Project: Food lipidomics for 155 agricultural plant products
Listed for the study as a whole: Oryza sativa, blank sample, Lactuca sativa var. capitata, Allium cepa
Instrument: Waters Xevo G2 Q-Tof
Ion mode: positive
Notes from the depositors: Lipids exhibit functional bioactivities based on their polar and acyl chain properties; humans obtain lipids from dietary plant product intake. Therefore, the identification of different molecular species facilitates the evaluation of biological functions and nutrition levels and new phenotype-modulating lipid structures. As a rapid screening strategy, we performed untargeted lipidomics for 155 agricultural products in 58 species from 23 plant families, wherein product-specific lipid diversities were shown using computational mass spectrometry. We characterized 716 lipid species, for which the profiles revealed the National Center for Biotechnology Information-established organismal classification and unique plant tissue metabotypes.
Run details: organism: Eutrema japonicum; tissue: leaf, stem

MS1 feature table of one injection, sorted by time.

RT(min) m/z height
7.29 921.752 3.6e2
7.29 717.518 3.5e2
7.29 1022.311 3.5e2
7.30 712.491 8.4e2
7.30 920.768 6.5e2
7.30 957.801 3.8e2
7.30 778.536 8.2e2
7.30 190.958 6.4e2
7.30 984.267 3.4e2
7.30 125.106 3.4e2
7.30 779.567 3.2e2
7.30 910.755 9.5e2
7.30 715.429 4.2e2
7.30 171.151 4.1e2
7.30 924.773 4.1e2
7.30 884.743 3.2e2
7.30 757.565 2.9e2
7.31 690.516 4.0e2
7.32 594.483 5.8e2
7.32 929.823 5.4e2
7.32 715.441 4.9e2
7.32 938.792 3.2e2
7.32 854.742 2.8e2
7.33 779.535 4.7e2
7.33 694.451 4.2e2
7.33 427.379 3.5e2
7.34 982.805 1.2e3
7.34 880.744 1.1e3
7.34 149.020 3.8e2
7.35 887.654 6.4e2
7.35 983.837 4.6e2
7.35 911.776 3.2e2
7.35 894.553 3.2e2
7.35 846.670 3.0e2
7.35 941.777 3.0e2
7.36 671.464 5.2e2
7.36 940.761 4.8e2
7.36 918.767 3.5e2
7.36 873.668 2.8e2
7.37 904.738 1.3e3
7.37 711.477 1.1e3
7.37 872.689 9.1e2
7.37 905.761 6.2e2
7.37 954.794 3.7e2
7.37 198.161 2.9e2
7.38 167.033 2.8e2
7.39 937.775 6.0e2
7.39 782.558 4.6e2
7.39 780.550 3.1e2
7.39 828.684 3.0e2
7.40 301.211 5.2e2
7.40 922.315 5.0e2
7.40 697.483 3.9e2
7.42 689.480 5.1e2
7.42 980.808 4.4e2
7.42 183.146 3.6e2
7.42 142.121 2.8e2
7.43 948.779 1.3e3
7.43 712.484 8.3e2
7.43 914.708 4.7e2
7.43 1010.868 4.2e2
7.43 972.801 3.7e2
7.46 723.641 7.2e2
7.46 689.503 6.3e2
7.46 149.025 4.8e2
7.46 893.539 4.2e2
7.46 1575.080 3.6e2
7.46 697.472 3.4e2
7.46 599.495 3.1e2
7.46 129.101 3.0e2
7.46 981.789 2.9e2
7.49 170.128 9.4e2
7.49 948.800 6.4e2
7.49 171.141 4.9e2
7.49 697.503 3.1e2
7.52 714.505 1.3e3
7.52 756.557 7.6e2
7.52 169.131 5.2e2
7.53 942.804 5.5e2
7.53 989.816 3.6e2
7.53 767.685 3.3e2
7.55 947.794 9.6e2
7.55 156.136 5.2e2
7.55 946.766 4.5e2
7.55 596.469 4.4e2
7.55 766.692 4.4e2
7.55 1034.862 4.2e2
7.55 695.463 3.3e2
7.57 391.283 1.1e3
7.57 754.684 4.4e2
7.57 695.451 4.1e2
7.57 599.509 2.9e2
7.57 539.464 2.8e2
7.58 784.573 3.8e2
7.58 717.535 3.4e2
7.60 631.592 1.1e3
7.60 338.342 5.2e2
7.60 427.381 4.4e2
7.60 712.654 3.7e2
7.60 780.538 3.0e2
